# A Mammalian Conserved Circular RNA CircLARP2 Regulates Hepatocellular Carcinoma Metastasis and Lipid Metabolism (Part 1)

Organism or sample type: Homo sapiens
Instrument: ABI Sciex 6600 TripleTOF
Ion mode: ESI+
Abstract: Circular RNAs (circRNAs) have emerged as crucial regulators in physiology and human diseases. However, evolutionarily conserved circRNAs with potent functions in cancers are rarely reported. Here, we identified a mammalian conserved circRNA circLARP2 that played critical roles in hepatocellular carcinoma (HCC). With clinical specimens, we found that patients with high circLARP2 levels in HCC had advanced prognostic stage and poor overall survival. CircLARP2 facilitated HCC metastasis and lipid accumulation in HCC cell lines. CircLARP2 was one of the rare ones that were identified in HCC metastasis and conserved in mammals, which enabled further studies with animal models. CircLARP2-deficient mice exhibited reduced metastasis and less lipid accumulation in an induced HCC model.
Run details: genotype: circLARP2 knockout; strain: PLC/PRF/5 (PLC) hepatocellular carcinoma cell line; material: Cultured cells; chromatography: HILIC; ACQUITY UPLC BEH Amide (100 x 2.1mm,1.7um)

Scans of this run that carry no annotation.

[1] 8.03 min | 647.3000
x=97.025 y=25; x=112.047 y=50; x=136.064 y=100; x=136.077 y=25; x=137.057 y=25;
x=171.114 y=25; x=195.100 y=25; x=243.079 y=75; x=330.054 y=50; x=346.127 y=50;
x=470.935 y=50; x=470.950 y=50; x=484.126 y=50; x=629.286 y=50

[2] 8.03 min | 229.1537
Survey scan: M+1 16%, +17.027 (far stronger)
x=58.062 y=33; x=59.071 y=33; x=85.072 y=33; x=100.075 y=33; x=173.060 y=33;
x=173.071 y=33; x=183.145 y=100; x=187.070 y=33

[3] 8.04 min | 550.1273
x=76.036 y=20; x=136.064 y=20; x=177.026 y=60; x=177.043 y=40; x=221.087 y=20;
x=225.119 y=20; x=231.033 y=20; x=231.056 y=20; x=243.039 y=20; x=245.079 y=40;
x=271.009 y=20; x=275.029 y=20; x=421.080 y=100; x=475.091 y=40

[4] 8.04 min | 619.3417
x=70.060 y=8; x=70.067 y=8; x=72.077 y=8; x=86.056 y=25; x=110.069 y=8;
x=114.051 y=8; x=120.077 y=8; x=129.101 y=8; x=147.111 y=8; x=173.123 y=8;
x=188.109 y=8; x=265.012 y=8; x=442.943 y=90; x=442.969 y=100

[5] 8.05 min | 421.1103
x=96.040 y=8; x=97.027 y=8; x=112.050 y=11; x=192.073 y=64; x=193.058 y=14;
x=209.101 y=26; x=234.085 y=19; x=260.110 y=46; x=288.100 y=100; x=356.069 y=14;
x=386.069 y=21; x=404.078 y=28; x=404.100 y=40; x=421.114 y=32

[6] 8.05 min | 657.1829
x=136.062 y=28; x=138.055 y=19; x=168.061 y=19; x=186.076 y=19; x=204.088 y=28;
x=231.039 y=19; x=274.088 y=38; x=292.092 y=19; x=366.149 y=28; x=510.126 y=28;
x=528.148 y=100; x=582.160 y=28; x=639.157 y=28; x=657.176 y=59

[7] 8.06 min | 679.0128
x=70.061 y=8; x=97.028 y=33; x=136.071 y=8; x=274.970 y=8; x=289.019 y=8;
x=292.970 y=17; x=292.984 y=8; x=303.100 y=8; x=306.085 y=17; x=307.022 y=8;
x=307.042 y=8; x=404.990 y=25; x=405.022 y=100; x=421.097 y=17

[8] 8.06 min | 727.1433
x=84.078 y=11; x=130.075 y=5; x=130.086 y=11; x=147.113 y=100; x=281.114 y=5;
x=551.102 y=5; x=551.128 y=5; x=727.153 y=5

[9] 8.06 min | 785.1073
x=70.064 y=100; x=120.083 y=100; x=131.078 y=100; x=159.066 y=50; x=339.158 y=50;
x=527.235 y=50; x=643.373 y=100; x=643.830 y=50; x=685.373 y=50; x=717.707 y=100;
x=718.053 y=50; x=718.373 y=50; x=767.057 y=50

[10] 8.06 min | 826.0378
x=72.077 y=33; x=246.171 y=100; x=246.184 y=67; x=404.990 y=67; x=405.019 y=100;
x=484.943 y=67; x=484.962 y=33; x=720.839 y=33; x=808.977 y=67; x=809.009 y=100;
x=809.025 y=100; x=819.712 y=33

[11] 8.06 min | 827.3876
x=97.024 y=50; x=147.108 y=50; x=247.178 y=50; x=803.380 y=100

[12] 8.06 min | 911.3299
x=204.094 y=50; x=366.112 y=50; x=366.141 y=50; x=404.015 y=25; x=528.184 y=100;
x=528.210 y=75; x=587.227 y=25; x=587.247 y=25; x=612.292 y=25; x=690.212 y=50;
x=690.260 y=100; x=749.293 y=75; x=812.402 y=25; x=911.330 y=75

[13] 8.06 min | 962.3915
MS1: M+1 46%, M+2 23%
x=204.088 y=9; x=374.165 y=13; x=374.201 y=9; x=375.169 y=6; x=435.202 y=13;
x=528.177 y=9; x=528.226 y=6; x=612.317 y=6; x=627.272 y=6; x=627.297 y=16;
x=627.335 y=13; x=800.335 y=6; x=800.359 y=6; x=962.405 y=100

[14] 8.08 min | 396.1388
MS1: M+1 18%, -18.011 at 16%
x=65.036 y=7; x=97.023 y=7; x=102.053 y=15; x=120.046 y=100; x=130.051 y=7;
x=136.066 y=7; x=166.063 y=22; x=168.069 y=15; x=184.059 y=7; x=184.076 y=15;
x=184.095 y=7; x=184.108 y=7; x=214.056 y=15; x=256.895 y=15

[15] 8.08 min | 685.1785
x=271.095 y=19; x=271.109 y=19; x=277.034 y=19; x=406.052 y=19; x=406.077 y=19;
x=427.096 y=19; x=453.088 y=19; x=481.098 y=67; x=484.281 y=29; x=535.118 y=19;
x=556.131 y=100; x=556.184 y=28; x=610.145 y=55; x=610.190 y=29

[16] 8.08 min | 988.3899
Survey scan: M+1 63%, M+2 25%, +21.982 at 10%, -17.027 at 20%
x=376.139 y=3; x=473.191 y=5; x=473.225 y=3; x=556.134 y=3; x=613.231 y=3;
x=685.148 y=3; x=971.980 y=3; x=985.243 y=3; x=985.305 y=5; x=988.390 y=100

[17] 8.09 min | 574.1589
x=70.060 y=33; x=72.077 y=33; x=86.092 y=33; x=104.056 y=33; x=126.053 y=33;
x=136.053 y=33; x=138.055 y=100; x=168.054 y=100; x=186.076 y=67; x=204.079 y=100;
x=380.117 y=67; x=428.041 y=67; x=484.257 y=67; x=484.300 y=67

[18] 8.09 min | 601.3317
x=70.062 y=19; x=126.050 y=9; x=195.104 y=9; x=195.119 y=9; x=213.120 y=37;
x=213.136 y=28; x=310.172 y=37; x=407.219 y=100; x=407.268 y=9; x=415.253 y=9;
x=424.973 y=9; x=504.259 y=9; x=504.285 y=19; x=601.333 y=70

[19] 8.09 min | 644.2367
x=70.061 y=21; x=133.084 y=10; x=135.032 y=10; x=136.061 y=21; x=136.072 y=10;
x=152.056 y=41; x=152.071 y=10; x=179.051 y=10; x=180.087 y=100; x=180.106 y=31;
x=298.045 y=10; x=316.153 y=10; x=329.179 y=10; x=400.206 y=10

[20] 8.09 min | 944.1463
x=330.049 y=3; x=330.057 y=3; x=335.069 y=7; x=428.020 y=3; x=428.058 y=3;
x=437.142 y=24; x=437.162 y=17; x=437.186 y=3; x=517.117 y=14; x=517.130 y=14;
x=535.118 y=10; x=535.150 y=7; x=926.140 y=7; x=944.145 y=100

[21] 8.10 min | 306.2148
x=102.053 y=100; x=128.103 y=100; x=130.052 y=100

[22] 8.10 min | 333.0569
x=70.063 y=12; x=71.068 y=12; x=78.037 y=23; x=80.045 y=12; x=84.047 y=23;
x=84.083 y=23; x=85.025 y=12; x=97.027 y=47; x=106.029 y=23; x=123.056 y=79;
x=124.062 y=23; x=136.054 y=100; x=136.066 y=47; x=136.939 y=23

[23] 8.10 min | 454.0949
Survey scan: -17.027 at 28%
x=110.030 y=67; x=126.056 y=33; x=128.043 y=67; x=142.052 y=33; x=157.062 y=33;
x=194.045 y=33; x=196.081 y=33; x=206.061 y=33; x=214.083 y=33; x=224.062 y=33;
x=225.053 y=100; x=242.079 y=100; x=244.127 y=33; x=298.057 y=33

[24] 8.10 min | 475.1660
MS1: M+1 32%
x=70.063 y=100; x=84.044 y=25; x=97.023 y=25; x=102.050 y=25; x=167.079 y=25;
x=185.078 y=25; x=185.098 y=75; x=195.078 y=25; x=196.053 y=25; x=199.101 y=25;
x=213.087 y=75; x=213.103 y=50; x=245.079 y=75; x=360.143 y=50

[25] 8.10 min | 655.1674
x=136.064 y=85; x=152.057 y=100; x=231.044 y=21; x=288.031 y=21; x=306.050 y=21;
x=330.049 y=53; x=348.057 y=21; x=386.006 y=21; x=500.015 y=21; x=500.052 y=32;
x=506.038 y=21; x=524.058 y=21; x=526.116 y=32; x=526.135 y=21

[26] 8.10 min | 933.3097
x=86.093 y=100

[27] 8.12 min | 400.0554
x=56.046 y=18; x=74.060 y=18; x=97.026 y=55; x=98.033 y=73; x=102.053 y=55;
x=136.059 y=100; x=137.059 y=73; x=138.066 y=36; x=200.042 y=36; x=242.068 y=36;
x=250.098 y=73; x=251.102 y=91; x=298.089 y=36; x=299.084 y=36

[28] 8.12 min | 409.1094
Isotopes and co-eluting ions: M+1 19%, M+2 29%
x=70.069 y=6; x=84.055 y=25; x=96.054 y=6; x=108.047 y=6; x=123.072 y=6;
x=126.069 y=6; x=136.086 y=25; x=151.097 y=32; x=180.083 y=13; x=181.059 y=13;
x=197.109 y=100; x=278.057 y=13; x=296.049 y=13; x=296.081 y=13

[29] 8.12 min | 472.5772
x=136.054 y=100; x=177.030 y=33; x=242.068 y=33; x=243.070 y=33; x=261.129 y=67;
x=334.131 y=33; x=335.080 y=33; x=428.044 y=67; x=437.139 y=100; x=437.169 y=67;
x=455.068 y=33

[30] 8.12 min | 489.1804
x=70.063 y=100; x=70.068 y=67; x=97.024 y=33; x=102.054 y=67; x=130.085 y=33;
x=136.066 y=33; x=147.110 y=100; x=196.055 y=33; x=199.113 y=100; x=209.090 y=33;
x=227.109 y=33; x=245.090 y=67; x=264.043 y=67; x=342.121 y=67

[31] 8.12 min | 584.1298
x=70.066 y=50; x=97.027 y=100; x=152.059 y=25; x=179.042 y=25; x=277.055 y=50;
x=305.026 y=50; x=380.049 y=50; x=405.019 y=50; x=455.062 y=50; x=455.080 y=50;
x=491.100 y=50; x=509.087 y=75; x=509.106 y=75; x=584.129 y=50

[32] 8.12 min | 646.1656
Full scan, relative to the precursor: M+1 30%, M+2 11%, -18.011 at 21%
x=231.046 y=33; x=253.087 y=26; x=355.076 y=100; x=397.072 y=39; x=397.089 y=33;
x=421.080 y=61; x=463.095 y=33; x=481.093 y=94; x=484.103 y=66; x=484.121 y=63;
x=526.116 y=33; x=610.146 y=62; x=610.160 y=54; x=628.164 y=33

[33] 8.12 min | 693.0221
x=70.062 y=50; x=86.092 y=25; x=97.031 y=100; x=191.043 y=25; x=289.010 y=50;
x=289.029 y=50; x=307.037 y=75; x=355.068 y=25; x=362.138 y=25; x=386.992 y=25;
x=387.028 y=25; x=450.007 y=25; x=483.003 y=25; x=693.017 y=50

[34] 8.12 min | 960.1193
x=136.061 y=11; x=325.039 y=5; x=330.062 y=16; x=330.085 y=11; x=636.063 y=5;
x=801.374 y=5; x=807.045 y=5; x=825.081 y=11; x=825.097 y=5; x=862.167 y=5;
x=942.065 y=11; x=942.087 y=5; x=942.134 y=5; x=960.128 y=100

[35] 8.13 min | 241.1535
x=58.066 y=40; x=69.067 y=20; x=74.005 y=100; x=74.022 y=100; x=84.043 y=20;
x=86.981 y=20; x=92.011 y=20; x=98.972 y=40; x=104.995 y=20; x=120.008 y=100;
x=122.025 y=80; x=151.990 y=40; x=177.994 y=20; x=241.150 y=40

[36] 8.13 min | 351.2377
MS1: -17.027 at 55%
x=58.062 y=14; x=70.066 y=29; x=97.027 y=29; x=98.981 y=14; x=127.032 y=14;
x=176.090 y=14; x=196.071 y=14; x=240.165 y=29; x=240.178 y=29; x=306.208 y=14;
x=351.233 y=100

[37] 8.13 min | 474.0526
x=136.053 y=19; x=136.066 y=19; x=152.047 y=19; x=177.028 y=19; x=182.074 y=100;
x=182.083 y=37; x=182.095 y=19; x=262.094 y=19; x=291.049 y=19; x=312.048 y=19;
x=376.071 y=37; x=394.070 y=74; x=394.093 y=74; x=394.121 y=56

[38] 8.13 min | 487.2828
x=70.059 y=33; x=70.066 y=33; x=84.077 y=33; x=97.023 y=67; x=97.031 y=100;
x=98.029 y=33; x=99.035 y=67; x=112.052 y=33; x=129.109 y=33; x=225.117 y=33;
x=243.077 y=33; x=354.234 y=33; x=354.250 y=33; x=371.111 y=33

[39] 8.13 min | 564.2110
x=70.060 y=50; x=70.063 y=100; x=110.063 y=50; x=177.114 y=50; x=213.089 y=100;
x=296.093 y=50; x=296.961 y=100; x=314.964 y=50; x=342.123 y=100; x=392.883 y=50;
x=413.176 y=100; x=450.010 y=50; x=465.990 y=50; x=522.901 y=50

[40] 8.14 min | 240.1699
x=58.068 y=100; x=84.075 y=100; x=128.113 y=100; x=134.057 y=50

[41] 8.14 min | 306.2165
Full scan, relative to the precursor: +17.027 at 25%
x=44.045 y=50; x=128.100 y=50; x=306.213 y=100

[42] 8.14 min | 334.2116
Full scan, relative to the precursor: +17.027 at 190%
x=84.043 y=33; x=84.078 y=33; x=86.003 y=67; x=115.054 y=33; x=130.051 y=67;
x=142.049 y=67; x=184.067 y=33; x=188.069 y=33; x=298.882 y=33; x=306.193 y=33;
x=306.222 y=100

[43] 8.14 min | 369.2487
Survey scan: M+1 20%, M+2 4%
x=58.065 y=3; x=84.079 y=21; x=116.107 y=2; x=126.093 y=1; x=128.105 y=2;
x=129.105 y=1; x=144.100 y=2; x=150.095 y=1; x=168.098 y=1; x=241.150 y=17;
x=258.183 y=2; x=296.197 y=3; x=324.206 y=1; x=369.254 y=100

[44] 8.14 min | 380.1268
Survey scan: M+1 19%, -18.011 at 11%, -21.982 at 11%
x=84.083 y=20; x=99.053 y=20; x=120.069 y=20; x=132.047 y=20; x=136.053 y=40;
x=147.029 y=40; x=151.988 y=40; x=175.042 y=20; x=184.067 y=40; x=184.088 y=20;
x=201.031 y=40; x=241.157 y=20; x=293.100 y=40; x=369.248 y=100

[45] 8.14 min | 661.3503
x=70.060 y=67; x=70.067 y=67; x=72.081 y=33; x=84.080 y=33; x=86.093 y=100;
x=86.101 y=33; x=120.077 y=67; x=152.054 y=33; x=184.088 y=33; x=217.079 y=33;
x=392.145 y=67; x=532.112 y=67; x=573.823 y=67; x=617.872 y=67

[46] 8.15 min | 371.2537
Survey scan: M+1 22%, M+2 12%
x=58.061 y=8; x=84.080 y=24; x=85.082 y=24; x=122.028 y=16; x=184.076 y=8;
x=195.017 y=8; x=197.162 y=8; x=242.142 y=8; x=242.155 y=16; x=242.166 y=8;
x=243.166 y=16; x=243.173 y=8; x=371.254 y=100

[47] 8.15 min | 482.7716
x=81.030 y=100; x=126.053 y=100; x=177.114 y=100; x=234.104 y=100; x=437.168 y=100

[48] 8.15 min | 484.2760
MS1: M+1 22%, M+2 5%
x=84.078 y=2; x=231.044 y=1; x=351.238 y=5; x=369.262 y=1; x=484.278 y=100

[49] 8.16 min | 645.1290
x=70.066 y=23; x=72.077 y=23; x=152.054 y=23; x=387.044 y=95; x=433.032 y=23;
x=441.040 y=23; x=441.058 y=23; x=516.095 y=100; x=516.120 y=58; x=531.007 y=35;
x=538.288 y=23; x=570.092 y=23; x=627.114 y=35; x=627.138 y=35

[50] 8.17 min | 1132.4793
x=367.121 y=6; x=744.086 y=3; x=920.477 y=3; x=1010.125 y=3; x=1113.108 y=3;
x=1128.958 y=3; x=1129.015 y=3; x=1129.133 y=3; x=1130.380 y=3; x=1132.474 y=100

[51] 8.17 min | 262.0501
x=60.080 y=6; x=71.070 y=10; x=86.095 y=46; x=158.950 y=14; x=166.062 y=3;
x=166.952 y=7; x=184.966 y=100; x=202.982 y=6; x=244.039 y=5

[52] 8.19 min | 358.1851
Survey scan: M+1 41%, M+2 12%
x=72.081 y=11; x=85.074 y=19; x=86.095 y=5; x=156.151 y=14; x=175.122 y=5;
x=184.072 y=100; x=203.056 y=4

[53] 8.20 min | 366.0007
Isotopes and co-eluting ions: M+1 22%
x=70.063 y=16; x=84.039 y=16; x=84.077 y=16; x=86.102 y=30; x=96.044 y=30;
x=126.056 y=30; x=126.063 y=30; x=136.079 y=16; x=136.089 y=30; x=138.061 y=100;
x=168.063 y=30; x=184.076 y=30; x=186.081 y=46; x=306.933 y=30

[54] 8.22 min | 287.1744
x=60.082 y=5; x=104.103 y=100

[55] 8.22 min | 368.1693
x=86.095 y=7; x=87.099 y=7; x=104.106 y=19; x=105.110 y=22; x=124.995 y=5;
x=184.072 y=99; x=185.076 y=100

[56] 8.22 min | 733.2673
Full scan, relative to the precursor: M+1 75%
x=104.104 y=10; x=184.070 y=10; x=287.152 y=5; x=287.161 y=14; x=287.185 y=14;
x=287.197 y=5; x=367.140 y=100; x=368.139 y=5; x=550.198 y=73; x=733.263 y=14

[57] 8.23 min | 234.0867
x=56.048 y=11; x=80.047 y=5; x=80.054 y=4; x=83.035 y=5; x=84.044 y=10;
x=123.053 y=100

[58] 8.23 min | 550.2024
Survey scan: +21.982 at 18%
x=104.109 y=50; x=184.076 y=29; x=198.091 y=3; x=287.178 y=4; x=367.137 y=100

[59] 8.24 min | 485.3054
x=70.068 y=2; x=72.077 y=2; x=97.027 y=16; x=112.050 y=3; x=113.052 y=2;
x=184.078 y=2; x=227.075 y=2; x=339.228 y=5; x=339.254 y=4; x=352.240 y=3;
x=357.245 y=3; x=357.269 y=2; x=426.234 y=3; x=485.302 y=100

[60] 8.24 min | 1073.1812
x=184.072 y=36; x=184.080 y=18; x=330.026 y=18; x=367.137 y=36; x=566.200 y=54;
x=646.157 y=72; x=646.182 y=100; x=664.166 y=36; x=944.114 y=54; x=944.127 y=54;
x=944.170 y=36; x=944.200 y=36; x=1055.244 y=36; x=1069.842 y=36

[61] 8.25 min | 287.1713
x=60.078 y=3; x=104.106 y=100

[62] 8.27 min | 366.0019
x=70.061 y=26; x=85.022 y=26; x=86.095 y=76; x=98.984 y=26; x=124.995 y=26;
x=126.060 y=50; x=127.033 y=26; x=136.058 y=26; x=136.082 y=26; x=137.082 y=26;
x=138.050 y=100; x=144.059 y=26; x=184.072 y=50; x=186.072 y=26

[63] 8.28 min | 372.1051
x=60.081 y=5; x=71.071 y=4; x=74.006 y=5; x=84.040 y=5; x=86.093 y=7;
x=104.103 y=23; x=125.003 y=5; x=130.051 y=4; x=184.072 y=100; x=189.134 y=5;
x=189.153 y=5; x=308.084 y=4

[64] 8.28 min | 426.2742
x=84.079 y=12; x=86.099 y=12; x=122.072 y=6; x=123.072 y=6; x=134.029 y=6;
x=184.076 y=100; x=200.937 y=12; x=214.070 y=6; x=351.230 y=12; x=351.244 y=6;
x=353.222 y=6; x=426.277 y=81

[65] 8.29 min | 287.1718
x=104.107 y=100

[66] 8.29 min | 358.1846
x=85.075 y=7; x=86.099 y=7; x=124.997 y=3; x=156.144 y=5; x=175.117 y=9;
x=184.076 y=100

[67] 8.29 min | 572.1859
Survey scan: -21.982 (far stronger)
x=104.106 y=39; x=184.066 y=19; x=206.059 y=40; x=287.171 y=13; x=389.120 y=100

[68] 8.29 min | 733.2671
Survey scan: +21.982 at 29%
x=104.106 y=6; x=287.171 y=22; x=367.134 y=100; x=550.201 y=74; x=733.259 y=7

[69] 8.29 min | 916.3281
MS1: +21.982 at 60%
x=104.103 y=4; x=184.066 y=7; x=184.080 y=4; x=287.164 y=7; x=287.178 y=7;
x=367.153 y=29; x=368.131 y=4; x=470.222 y=4; x=470.255 y=4; x=550.205 y=51;
x=564.199 y=4; x=653.277 y=4; x=653.317 y=4; x=733.255 y=100

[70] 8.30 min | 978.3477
x=104.110 y=2; x=138.058 y=4; x=184.072 y=5; x=204.079 y=4; x=366.158 y=4;
x=367.134 y=12; x=451.149 y=8; x=451.173 y=10; x=528.207 y=12; x=795.402 y=5;
x=795.418 y=5; x=816.269 y=7; x=816.329 y=8; x=978.353 y=100

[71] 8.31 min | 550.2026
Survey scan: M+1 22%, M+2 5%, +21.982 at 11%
x=104.106 y=42; x=184.072 y=23; x=367.140 y=100

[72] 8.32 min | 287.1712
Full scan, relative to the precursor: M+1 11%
x=60.081 y=3; x=104.107 y=100

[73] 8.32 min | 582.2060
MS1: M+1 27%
x=102.054 y=4; x=104.107 y=14; x=136.058 y=4; x=184.069 y=100; x=250.087 y=36;
x=264.084 y=6; x=285.127 y=4; x=298.103 y=15; x=367.153 y=6; x=399.130 y=27

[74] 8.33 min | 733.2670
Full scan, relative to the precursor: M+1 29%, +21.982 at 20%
x=104.107 y=6; x=287.173 y=19; x=367.145 y=100; x=550.195 y=62

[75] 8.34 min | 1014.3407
x=168.062 y=5; x=204.081 y=13; x=325.113 y=7; x=366.155 y=9; x=367.135 y=7;
x=367.159 y=7; x=528.181 y=7; x=690.260 y=10; x=690.275 y=7; x=852.297 y=9;
x=852.326 y=9; x=916.288 y=9; x=916.348 y=17; x=1014.333 y=100

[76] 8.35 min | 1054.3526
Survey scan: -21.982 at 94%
x=104.106 y=20; x=184.071 y=60; x=367.126 y=80; x=367.148 y=100; x=367.170 y=60;
x=368.121 y=20; x=956.335 y=20; x=1005.277 y=20; x=1013.922 y=20; x=1014.226 y=20;
x=1014.378 y=20; x=1014.400 y=20; x=1051.054 y=60; x=1051.122 y=40

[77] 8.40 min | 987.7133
x=184.071 y=2; x=367.116 y=2; x=368.156 y=2; x=938.838 y=2; x=984.627 y=2;
x=984.821 y=5; x=984.993 y=2; x=985.041 y=2; x=987.720 y=100

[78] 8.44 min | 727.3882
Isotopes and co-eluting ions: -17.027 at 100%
x=70.065 y=50; x=72.081 y=29; x=104.110 y=50; x=126.045 y=29; x=129.099 y=29;
x=147.077 y=29; x=183.158 y=29; x=184.070 y=100; x=185.063 y=29; x=229.134 y=29;
x=367.129 y=100; x=531.059 y=50; x=550.192 y=50; x=580.690 y=50

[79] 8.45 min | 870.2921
x=163.057 y=28; x=168.065 y=17; x=204.087 y=100; x=222.101 y=62; x=325.115 y=17;
x=366.126 y=17; x=384.159 y=35; x=546.195 y=37; x=546.218 y=28; x=690.231 y=22;
x=708.268 y=31; x=852.273 y=22; x=852.302 y=22; x=870.303 y=28

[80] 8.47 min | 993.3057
x=184.068 y=1; x=367.142 y=1; x=990.079 y=1; x=990.180 y=1; x=990.220 y=1;
x=990.388 y=1; x=990.596 y=1; x=990.636 y=1; x=993.313 y=100

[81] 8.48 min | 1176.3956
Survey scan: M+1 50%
x=163.066 y=48; x=184.068 y=48; x=204.080 y=100; x=325.112 y=78; x=366.141 y=96;
x=367.137 y=78; x=367.158 y=48; x=528.197 y=61; x=690.252 y=78; x=690.271 y=78;
x=852.267 y=87; x=852.296 y=61; x=1014.314 y=78; x=1014.363 y=78

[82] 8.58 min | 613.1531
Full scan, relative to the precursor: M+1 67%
x=70.063 y=19; x=129.096 y=10; x=184.072 y=13; x=211.022 y=10; x=231.042 y=17;
x=235.017 y=13; x=265.035 y=13; x=355.081 y=100; x=409.085 y=22; x=484.106 y=70;
x=538.100 y=13; x=538.146 y=13; x=595.154 y=26; x=613.145 y=23

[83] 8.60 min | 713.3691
x=70.063 y=3; x=86.096 y=6; x=104.108 y=3; x=130.051 y=3; x=184.072 y=7;
x=226.121 y=3; x=389.126 y=4; x=632.824 y=3; x=679.734 y=2; x=681.027 y=2;
x=695.138 y=2; x=704.364 y=3; x=704.379 y=3; x=713.377 y=100

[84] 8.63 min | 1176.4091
x=204.076 y=39; x=204.084 y=78; x=204.101 y=39; x=325.100 y=39; x=325.118 y=78;
x=366.141 y=100; x=487.177 y=61; x=528.168 y=61; x=528.203 y=61; x=690.241 y=78;
x=852.288 y=61; x=1014.323 y=100; x=1014.346 y=61; x=1014.390 y=100

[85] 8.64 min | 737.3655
x=70.067 y=2; x=187.143 y=1; x=367.126 y=1; x=367.148 y=1; x=512.207 y=1;
x=512.239 y=1; x=530.220 y=1; x=617.984 y=14; x=618.309 y=15; x=618.655 y=5;
x=732.852 y=2; x=733.134 y=3; x=733.392 y=2; x=737.375 y=100

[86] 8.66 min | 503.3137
x=58.061 y=3; x=58.068 y=5; x=60.039 y=3; x=70.063 y=10; x=97.032 y=5;
x=100.071 y=5; x=104.104 y=16; x=169.096 y=8; x=222.028 y=5; x=228.165 y=8;
x=346.007 y=5; x=354.062 y=8; x=375.229 y=13; x=503.319 y=100

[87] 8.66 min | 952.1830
x=949.216 y=2; x=949.341 y=8; x=949.437 y=13; x=949.545 y=9; x=949.662 y=6;
x=950.519 y=3; x=952.184 y=100

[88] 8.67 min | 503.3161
x=58.063 y=5; x=100.075 y=9; x=104.103 y=5; x=127.087 y=5; x=169.094 y=5;
x=184.076 y=9; x=206.059 y=5; x=228.171 y=9; x=272.140 y=5; x=280.123 y=5;
x=354.078 y=9; x=375.202 y=9; x=375.226 y=14; x=503.313 y=100

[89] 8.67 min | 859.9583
x=70.068 y=40; x=72.083 y=40; x=102.047 y=40; x=102.053 y=40; x=149.079 y=40;
x=219.144 y=40; x=260.103 y=100; x=261.099 y=40; x=373.190 y=40; x=678.701 y=40;
x=679.046 y=40; x=725.949 y=40; x=781.953 y=40; x=820.429 y=60

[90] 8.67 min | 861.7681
x=70.062 y=2; x=72.082 y=2; x=84.077 y=2; x=86.091 y=2; x=260.096 y=6;
x=858.470 y=4; x=859.475 y=4; x=859.578 y=4; x=859.672 y=7; x=859.767 y=6;
x=859.874 y=9; x=859.969 y=6; x=860.089 y=4; x=861.771 y=100

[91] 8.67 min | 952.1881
x=731.446 y=2; x=861.672 y=2; x=933.772 y=2; x=949.294 y=2; x=949.329 y=3;
x=949.442 y=13; x=949.532 y=4; x=949.567 y=2; x=949.662 y=4; x=949.684 y=2;
x=949.766 y=2; x=949.792 y=3; x=950.403 y=2; x=952.184 y=100
